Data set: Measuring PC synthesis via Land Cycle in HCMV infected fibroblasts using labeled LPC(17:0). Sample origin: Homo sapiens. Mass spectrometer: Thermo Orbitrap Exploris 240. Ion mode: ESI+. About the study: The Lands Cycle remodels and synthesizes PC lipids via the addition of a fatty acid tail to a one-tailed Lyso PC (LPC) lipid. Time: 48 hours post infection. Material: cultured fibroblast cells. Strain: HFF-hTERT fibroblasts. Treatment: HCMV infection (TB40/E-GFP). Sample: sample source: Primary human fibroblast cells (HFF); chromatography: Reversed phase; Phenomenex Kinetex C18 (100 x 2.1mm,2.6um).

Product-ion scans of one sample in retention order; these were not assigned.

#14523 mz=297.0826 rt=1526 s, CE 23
142.013 / 95%, 131.058 / 93%, 88.118 / 90%, 50.981 / 100%

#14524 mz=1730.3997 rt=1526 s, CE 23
402.243 / 90%, 281.094 / 86%, 228.707 / 99%, 213.055 / 100%, 207.205 / 86%, 202.858 / 80%, 185.722 / 83%

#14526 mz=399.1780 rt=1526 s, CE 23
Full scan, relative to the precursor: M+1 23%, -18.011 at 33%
399.178 / 100%, 352.887 / 3%, 252.146 / 2%, 215.757 / 2%, 146.949 / 2%, 113.139 / 3%

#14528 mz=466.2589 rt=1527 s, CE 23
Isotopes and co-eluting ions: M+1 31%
414.271 / 80%, 336.154 / 79%, 231.922 / 89%, 154.878 / 83%, 143.110 / 86%, 132.056 / 100%, 110.025 / 89%, 71.985 / 96%

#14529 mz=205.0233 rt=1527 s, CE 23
205.023 / 100%, 176.992 / 12%, 161.086 / 11%, 147.972 / 11%, 142.881 / 13%, 88.978 / 14%, 64.085 / 11%

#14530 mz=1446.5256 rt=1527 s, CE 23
1390.088 / 100%, 939.123 / 90%, 368.173 / 87%, 366.745 / 91%, 329.709 / 91%

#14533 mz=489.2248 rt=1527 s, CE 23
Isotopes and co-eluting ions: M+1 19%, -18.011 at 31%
489.225 / 100%, 371.230 / 8%, 111.842 / 7%, 107.901 / 8%, 79.070 / 7%, 61.913 / 8%

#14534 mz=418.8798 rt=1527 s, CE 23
301.083 / 69%, 282.905 / 83%, 239.575 / 68%, 70.776 / 100%, 70.421 / 65%, 67.453 / 67%, 55.207 / 77%, 50.578 / 88%

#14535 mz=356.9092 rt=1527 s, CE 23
287.008 / 100%, 258.897 / 72%, 95.903 / 61%, 86.962 / 69%, 82.069 / 62%, 50.020 / 68%

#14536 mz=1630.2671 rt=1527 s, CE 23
1450.528 / 90%, 1361.155 / 100%, 1242.562 / 93%, 1212.773 / 98%, 1158.629 / 92%, 958.147 / 96%, 868.317 / 86%, 537.677 / 93%, 472.230 / 80%, 417.838 / 95%, 216.130 / 86%, 175.411 / 95%, 170.377 / 79%

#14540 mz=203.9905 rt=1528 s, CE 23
203.990 / 100%, 137.175 / 13%, 131.873 / 14%, 124.068 / 12%, 97.973 / 11%, 83.012 / 11%, 50.961 / 10%

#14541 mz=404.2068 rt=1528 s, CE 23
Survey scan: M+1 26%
247.118 / 84%, 234.375 / 96%, 156.481 / 91%, 109.940 / 85%, 93.871 / 96%, 87.788 / 85%, 75.379 / 84%, 69.331 / 91%, 65.205 / 92%, 58.099 / 100%, 57.724 / 80%, 51.827 / 85%

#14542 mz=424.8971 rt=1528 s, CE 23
412.898 / 100%, 82.079 / 88%

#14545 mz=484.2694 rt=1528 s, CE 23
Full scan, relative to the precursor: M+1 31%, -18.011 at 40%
484.275 / 100%, 423.340 / 52%, 342.112 / 52%, 320.112 / 55%, 194.152 / 51%, 164.193 / 52%

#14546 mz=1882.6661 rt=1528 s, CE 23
1727.348 / 84%, 769.818 / 84%, 686.499 / 100%, 327.254 / 80%, 206.375 / 77%, 205.569 / 78%, 173.921 / 74%, 161.811 / 85%

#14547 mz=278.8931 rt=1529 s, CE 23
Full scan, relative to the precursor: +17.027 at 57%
202.089 / 100%, 55.955 / 53%

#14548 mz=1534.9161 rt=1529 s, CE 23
204.926 / 57%, 202.089 / 100%

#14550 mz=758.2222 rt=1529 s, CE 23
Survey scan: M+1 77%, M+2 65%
572.446 / 5%, 503.108 / 50%, 429.088 / 52%, 415.930 / 5%, 415.036 / 39%, 359.029 / 41%, 355.070 / 36%, 352.953 / 4%, 341.017 / 9%, 299.062 / 100%, 295.104 / 8%, 281.051 / 26%, 239.095 / 22%, 230.847 / 5%, 225.044 / 14%, 221.085 / 14%, 218.990 / 5%, 210.082 / 4%, 191.943 / 4%, 167.055 / 11%, 149.046 / 8%

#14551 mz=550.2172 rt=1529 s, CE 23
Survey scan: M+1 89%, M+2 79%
513.594 / 87%, 300.124 / 100%, 79.963 / 78%, 61.038 / 79%

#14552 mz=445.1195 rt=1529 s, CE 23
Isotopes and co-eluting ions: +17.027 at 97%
388.630 / 89%, 133.638 / 97%, 103.386 / 90%, 94.761 / 91%, 90.609 / 94%, 77.300 / 86%, 70.875 / 85%, 70.676 / 100%, 68.786 / 82%, 67.151 / 84%, 59.469 / 89%, 50.179 / 93%

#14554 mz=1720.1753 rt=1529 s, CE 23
1691.633 / 92%, 1158.965 / 100%, 316.154 / 82%, 283.832 / 80%, 216.588 / 99%, 210.238 / 88%, 164.356 / 79%

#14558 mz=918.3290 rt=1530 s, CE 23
395.090 / 83%, 309.830 / 100%, 284.825 / 93%, 259.233 / 89%, 247.766 / 85%

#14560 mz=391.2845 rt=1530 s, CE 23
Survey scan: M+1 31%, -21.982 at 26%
182.810 / 100%, 180.415 / 79%, 172.312 / 96%, 99.731 / 73%, 91.536 / 83%, 82.179 / 91%, 69.798 / 84%, 69.573 / 86%, 62.619 / 94%

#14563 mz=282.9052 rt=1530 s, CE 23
267.096 / 87%, 209.057 / 85%, 83.871 / 100%

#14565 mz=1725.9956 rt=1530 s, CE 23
1394.866 / 57%, 1201.901 / 54%, 976.757 / 55%, 565.592 / 56%, 503.358 / 55%, 349.448 / 52%, 220.361 / 58%, 217.095 / 52%, 210.420 / 54%, 202.089 / 100%, 185.610 / 57%, 174.166 / 50%, 172.909 / 60%, 155.067 / 49%

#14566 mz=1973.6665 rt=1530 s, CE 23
1309.724 / 100%, 1232.406 / 96%, 1029.843 / 93%, 641.368 / 90%, 573.001 / 95%, 389.696 / 92%

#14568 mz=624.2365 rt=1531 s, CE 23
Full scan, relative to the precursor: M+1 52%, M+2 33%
593.488 / 54%, 430.142 / 51%, 400.870 / 48%, 311.868 / 55%, 295.103 / 98%, 239.094 / 58%, 202.089 / 100%, 199.227 / 48%, 188.092 / 47%, 184.951 / 52%, 165.124 / 55%, 80.948 / 78%

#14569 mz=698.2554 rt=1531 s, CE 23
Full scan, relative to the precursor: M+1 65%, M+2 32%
565.698 / 39%, 369.123 / 100%, 313.173 / 43%, 295.103 / 53%, 267.980 / 52%, 239.095 / 95%, 201.995 / 37%, 201.983 / 36%, 110.854 / 43%, 90.953 / 39%, 80.948 / 39%

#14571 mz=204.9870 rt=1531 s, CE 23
204.987 / 100%, 202.066 / 19%, 128.163 / 11%, 46.964 / 10%

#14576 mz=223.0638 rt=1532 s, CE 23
223.063 / 100%, 192.097 / 14%, 87.008 / 15%

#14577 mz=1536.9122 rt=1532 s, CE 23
1266.078 / 100%, 1074.984 / 75%, 736.328 / 75%, 596.372 / 80%, 501.922 / 75%

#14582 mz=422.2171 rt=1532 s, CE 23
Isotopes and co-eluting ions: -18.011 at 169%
199.033 / 81%, 155.028 / 89%, 105.112 / 86%, 98.946 / 83%, 88.978 / 86%, 68.910 / 85%, 65.074 / 100%

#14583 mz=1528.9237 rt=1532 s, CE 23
1452.073 / 95%, 774.990 / 88%, 537.603 / 73%, 361.481 / 100%, 185.192 / 86%

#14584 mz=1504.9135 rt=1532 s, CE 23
1156.598 / 91%, 910.024 / 93%, 827.279 / 97%, 784.816 / 88%, 659.543 / 77%, 540.548 / 82%, 463.788 / 87%, 403.743 / 83%, 164.763 / 100%

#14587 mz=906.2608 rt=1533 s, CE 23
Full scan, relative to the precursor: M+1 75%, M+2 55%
554.360 / 41%, 527.176 / 45%, 429.089 / 100%, 423.048 / 41%, 389.874 / 46%, 355.072 / 52%, 213.262 / 41%, 153.957 / 42%, 107.967 / 57%

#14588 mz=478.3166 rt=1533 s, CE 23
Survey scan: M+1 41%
471.472 / 86%, 318.170 / 100%, 222.110 / 81%, 151.054 / 88%, 137.127 / 99%, 97.949 / 82%, 80.060 / 89%

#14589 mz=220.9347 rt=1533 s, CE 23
202.066 / 32%, 90.977 / 100%

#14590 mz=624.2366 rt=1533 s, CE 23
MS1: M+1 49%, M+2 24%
537.335 / 100%, 464.976 / 84%, 71.879 / 97%, 69.932 / 78%, 67.038 / 83%

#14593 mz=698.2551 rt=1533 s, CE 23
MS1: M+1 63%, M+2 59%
627.664 / 64%, 417.012 / 66%, 310.100 / 58%, 202.066 / 100%, 114.840 / 71%, 102.024 / 50%, 83.944 / 72%

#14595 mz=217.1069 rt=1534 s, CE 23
217.108 / 100%, 202.066 / 40%, 159.203 / 16%, 155.070 / 42%, 113.025 / 18%, 60.091 / 18%, 57.892 / 19%

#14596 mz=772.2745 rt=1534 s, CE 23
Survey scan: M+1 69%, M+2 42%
528.307 / 95%, 311.924 / 86%, 239.096 / 100%, 182.470 / 76%, 146.496 / 77%, 141.208 / 73%, 122.250 / 80%, 120.480 / 85%, 111.561 / 96%, 111.165 / 76%, 110.218 / 82%, 106.727 / 76%

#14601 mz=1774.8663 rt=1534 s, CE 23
947.881 / 96%, 750.517 / 100%, 545.733 / 97%, 338.195 / 92%, 329.515 / 94%, 273.018 / 99%, 232.780 / 97%, 231.444 / 85%, 202.513 / 87%

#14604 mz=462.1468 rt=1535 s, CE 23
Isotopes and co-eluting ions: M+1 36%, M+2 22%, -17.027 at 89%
301.711 / 95%, 211.959 / 78%, 104.867 / 96%, 69.003 / 100%

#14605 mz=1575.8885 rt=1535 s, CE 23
651.203 / 91%, 619.950 / 91%, 356.741 / 91%, 356.028 / 100%, 282.728 / 78%, 150.470 / 79%

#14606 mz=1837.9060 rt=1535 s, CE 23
1351.220 / 70%, 901.964 / 65%, 757.053 / 50%, 646.429 / 53%, 463.914 / 50%, 335.667 / 51%, 325.015 / 63%, 214.678 / 64%, 202.089 / 100%

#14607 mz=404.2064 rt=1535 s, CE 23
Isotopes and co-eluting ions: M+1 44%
148.161 / 98%, 146.035 / 81%, 126.118 / 100%, 118.879 / 87%, 99.023 / 96%, 90.884 / 98%

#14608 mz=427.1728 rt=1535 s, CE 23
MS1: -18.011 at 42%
427.172 / 100%, 414.695 / 16%, 183.041 / 21%, 120.905 / 17%, 113.851 / 17%, 96.031 / 17%, 90.976 / 17%

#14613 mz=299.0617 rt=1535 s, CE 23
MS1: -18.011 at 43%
250.043 / 92%, 223.873 / 85%, 85.905 / 100%

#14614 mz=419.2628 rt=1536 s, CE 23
400.091 / 93%, 348.039 / 80%, 282.905 / 100%, 233.772 / 82%, 185.891 / 82%, 171.186 / 80%, 83.944 / 88%

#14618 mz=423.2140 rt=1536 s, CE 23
423.214 / 100%, 386.187 / 7%, 216.083 / 6%, 171.526 / 7%, 144.645 / 8%, 68.443 / 6%, 62.160 / 6%, 56.345 / 7%

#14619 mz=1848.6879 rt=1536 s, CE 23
1718.339 / 68%, 1186.475 / 67%, 1159.915 / 74%, 575.621 / 57%, 503.860 / 56%, 351.529 / 59%, 286.145 / 56%, 268.159 / 54%, 202.089 / 100%, 166.875 / 69%

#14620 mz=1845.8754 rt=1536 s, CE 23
542.059 / 100%, 285.614 / 86%, 284.281 / 84%, 274.449 / 81%, 227.447 / 80%, 218.239 / 77%, 187.569 / 81%

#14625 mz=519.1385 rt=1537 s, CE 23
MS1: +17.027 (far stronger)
243.036 / 80%, 233.105 / 95%, 232.768 / 100%, 172.210 / 88%, 154.051 / 96%, 131.101 / 86%, 117.106 / 78%, 114.126 / 83%, 94.006 / 90%

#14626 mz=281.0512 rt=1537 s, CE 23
281.052 / 100%, 98.961 / 54%, 71.926 / 57%, 52.083 / 51%

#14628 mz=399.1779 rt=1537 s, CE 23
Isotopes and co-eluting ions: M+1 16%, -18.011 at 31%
399.178 / 100%, 362.424 / 2%, 237.047 / 3%, 167.867 / 2%, 86.976 / 3%, 72.874 / 3%

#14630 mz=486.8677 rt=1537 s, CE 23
342.638 / 100%, 224.455 / 80%, 172.304 / 99%, 170.546 / 93%, 102.163 / 80%, 84.057 / 83%, 82.344 / 79%, 73.319 / 90%

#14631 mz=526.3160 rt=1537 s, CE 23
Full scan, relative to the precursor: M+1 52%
406.988 / 100%, 376.113 / 97%, 262.245 / 81%, 167.826 / 87%, 127.128 / 88%, 119.837 / 81%, 109.965 / 90%

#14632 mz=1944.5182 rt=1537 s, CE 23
1462.215 / 100%, 1374.910 / 76%, 1292.195 / 81%, 996.078 / 92%, 895.028 / 85%, 875.381 / 75%, 439.874 / 75%, 351.379 / 86%, 347.720 / 90%, 264.362 / 87%

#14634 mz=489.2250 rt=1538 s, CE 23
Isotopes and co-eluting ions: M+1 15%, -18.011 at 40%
489.225 / 100%, 486.710 / 7%, 373.880 / 6%, 104.042 / 6%, 82.924 / 7%

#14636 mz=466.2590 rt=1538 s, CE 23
344.160 / 90%, 325.720 / 92%, 263.776 / 100%, 193.822 / 86%, 145.809 / 84%, 100.045 / 89%, 87.003 / 73%, 79.936 / 79%, 67.998 / 81%, 59.967 / 80%

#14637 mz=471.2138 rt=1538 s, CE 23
471.213 / 100%, 386.116 / 18%, 368.277 / 18%, 345.166 / 19%, 202.089 / 36%

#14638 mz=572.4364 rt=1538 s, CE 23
411.494 / 100%, 274.761 / 96%, 260.775 / 84%, 100.935 / 83%

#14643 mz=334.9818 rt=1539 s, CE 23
228.708 / 39%, 209.349 / 35%, 205.023 / 100%, 194.476 / 37%, 88.277 / 30%, 87.769 / 32%, 83.436 / 34%, 78.450 / 37%, 62.192 / 35%, 56.576 / 35%, 56.557 / 30%, 55.916 / 35%, 54.271 / 34%, 53.689 / 32%, 50.415 / 39%
